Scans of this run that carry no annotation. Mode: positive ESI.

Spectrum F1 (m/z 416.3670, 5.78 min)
peak_mz	114.0615	132.0747	133.0747	150.0881	251.0333	311.2826	312.2873	313.2930	416.3654
rel. int.	83	820	54	96	44	1000	368	39	125

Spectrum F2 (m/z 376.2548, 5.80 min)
peak_mz	86.0279	117.0407	119.0571	120.0548	131.0585	133.0748	145.0759	146.0788	159.0926	204.1539
rel. int.	149	352	1000	80	155	148	987	135	326	100

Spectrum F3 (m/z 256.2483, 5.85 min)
peak_mz	88.0426	95.0528	102.0604	116.0784	130.0947	256.2488
rel. int.	106	17	92	56	35	1000

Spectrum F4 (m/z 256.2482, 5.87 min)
peak_mz	74.0231	83.0504	88.0423	102.0606	103.0596	116.0779	144.1176	158.1305	172.1494	256.2479
rel. int.	37	41	178	171	26	46	29	34	27	1000

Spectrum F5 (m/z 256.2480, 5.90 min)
peak_mz	88.0432	102.0587	116.0788	130.9744	256.2482
rel. int.	201	75	65	39	1000

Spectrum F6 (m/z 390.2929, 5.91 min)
peak_mz	93.0382	119.0582	120.0521	121.0371	121.0557	131.0220	145.0770	149.0335	166.0627	167.0666
rel. int.	84	63	1000	403	110	60	57	58	399	75

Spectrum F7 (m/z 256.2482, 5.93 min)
peak_mz	81.0355	88.0437	97.0708	100.0462	102.0608	116.0782	121.0718	144.1111	172.1478	256.2468
rel. int.	24	73	31	35	122	83	30	38	25	1000

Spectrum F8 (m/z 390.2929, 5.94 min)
peak_mz	120.0526	121.0355	149.0353	166.0621	167.0642	173.1091
rel. int.	1000	316	51	329	84	52

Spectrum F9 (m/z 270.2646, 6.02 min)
peak_mz	88.0440	102.0605	116.0801	270.2640
rel. int.	55	138	60	1000

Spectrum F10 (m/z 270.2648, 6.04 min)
peak_mz	88.0427	102.0605	109.0726	116.0764	158.1328	172.1465	200.1801	270.2648
rel. int.	83	131	54	51	45	51	66	1000

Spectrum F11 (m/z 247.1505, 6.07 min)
peak_mz	83.0264	98.0291	103.0221	107.0276	120.0537	124.0593	125.0632	148.0607	154.0485	165.0936
rel. int.	64	92	48	83	146	1000	92	235	98	58

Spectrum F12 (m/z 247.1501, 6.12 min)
peak_mz	83.0268	98.0290	103.0242	107.0294	120.0522	124.0590	148.0607	154.0513	165.0899	172.0877
rel. int.	71	142	86	68	222	1000	286	290	141	57

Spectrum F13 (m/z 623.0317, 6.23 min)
peak_mz	331.9434	393.9628	413.9700	415.9661	455.9832	475.9890	477.9850	540.0041	558.0157	623.0315
rel. int.	120	250	136	153	204	211	361	1000	321	719

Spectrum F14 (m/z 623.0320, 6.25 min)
peak_mz	331.9420	393.9630	413.9705	415.9658	455.9815	475.9881	477.9844	540.0035	558.0145	623.0313
rel. int.	128	251	154	139	215	233	384	1000	316	767

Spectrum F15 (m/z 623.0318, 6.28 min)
peak_mz	331.9432	393.9630	413.9702	415.9650	455.9816	475.9888	477.9841	540.0035	558.0148	623.0311
rel. int.	144	239	161	139	210	251	359	1000	357	747

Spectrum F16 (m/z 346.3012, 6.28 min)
peak_mz	79.0200	95.0536	103.0236	105.0393	106.0433	122.0677	242.2270	346.3004
rel. int.	34	46	46	1000	85	128	38	214

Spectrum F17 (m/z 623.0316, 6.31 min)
peak_mz	331.9434	393.9632	413.9706	415.9661	455.9828	475.9890	477.9847	540.0037	558.0155	623.0314
rel. int.	136	241	138	140	193	236	409	1000	331	742

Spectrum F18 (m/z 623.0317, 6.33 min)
peak_mz	331.9426	393.9625	413.9707	415.9662	455.9818	475.9901	477.9845	540.0031	558.0143	623.0318
rel. int.	130	263	148	151	223	234	380	1000	343	693

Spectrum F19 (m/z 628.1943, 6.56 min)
peak_mz	223.0446	224.0452	225.0260	284.9951	299.0487	300.0507	355.0604	356.0606	357.0597	359.0213
rel. int.	524	174	328	545	540	231	1000	406	246	206

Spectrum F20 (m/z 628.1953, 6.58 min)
peak_mz	223.0459	225.0254	281.0375	284.9976	299.0499	300.0513	355.0598	356.0611	357.0605	359.0218
rel. int.	658	458	199	636	769	178	1000	463	259	301

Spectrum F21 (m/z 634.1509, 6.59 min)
peak_mz	223.0474	224.0421	225.0385	283.0356	286.9919	301.0490	356.0625	357.0577	358.0575	634.1489
rel. int.	185	110	195	116	235	158	212	224	170	1000

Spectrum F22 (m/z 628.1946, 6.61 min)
peak_mz	223.0460	225.0237	281.0373	284.9967	299.0498	300.0500	355.0598	356.0631	357.0577	359.0178
rel. int.	513	442	190	598	714	209	1000	412	277	274

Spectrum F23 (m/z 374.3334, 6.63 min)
peak_mz	79.0202	95.0534	105.0395	106.0420	122.0684	374.3328
rel. int.	42	41	1000	111	127	255

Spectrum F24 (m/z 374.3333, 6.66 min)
peak_mz	103.0243	105.0394	106.0425	122.0682	270.2648	374.3329
rel. int.	30	1000	102	141	46	222

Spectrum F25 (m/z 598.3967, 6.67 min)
peak_mz	89.0271	144.0488	166.0646	177.0892	184.8638	299.2472	310.2939	311.3091	596.6025	598.3955
rel. int.	55	31	63	61	25	47	24	31	46	1000

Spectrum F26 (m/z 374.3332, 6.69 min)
peak_mz	79.0210	105.0397	106.0433	122.0675	270.2644	374.3316
rel. int.	37	1000	104	125	50	194

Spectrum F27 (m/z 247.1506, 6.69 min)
peak_mz	98.0284	107.0302	120.0522	124.0588	125.0631	148.0623	154.0489	165.0898
rel. int.	88	94	126	1000	80	353	104	95

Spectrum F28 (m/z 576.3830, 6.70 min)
peak_mz	89.0285	576.3838
rel. int.	30	1000

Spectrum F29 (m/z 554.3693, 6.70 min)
peak_mz	89.0274	97.0689	211.1264	299.0515	324.2171	355.0598	551.5025	551.6285	552.5088	554.3695
rel. int.	28	24	27	22	23	23	82	73	36	1000

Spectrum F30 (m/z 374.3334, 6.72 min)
peak_mz	103.0235	105.0396	106.0431	122.0683	270.2643	374.3323
rel. int.	32	1000	132	208	52	305

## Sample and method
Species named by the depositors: Skin microbe isolates
MS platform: impact HD
Preparation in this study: Cultures in TSB extracted by SPE Oasis HLB 96-well plate, eluted with 100% MeOH, resuspended in 80% MeOH with 1 uM amitriptyline. UPLC Kinetex C18 column, Bruker Maxis Impact Q-TOF, ESI positive mode.
Material: culture extract of skin isolate
Extract: SPE HLB, 100% MeOH elution
Setting: human skin isolate
Medium: TSB
Title: Human Skin Microbiome Isolates
Tags: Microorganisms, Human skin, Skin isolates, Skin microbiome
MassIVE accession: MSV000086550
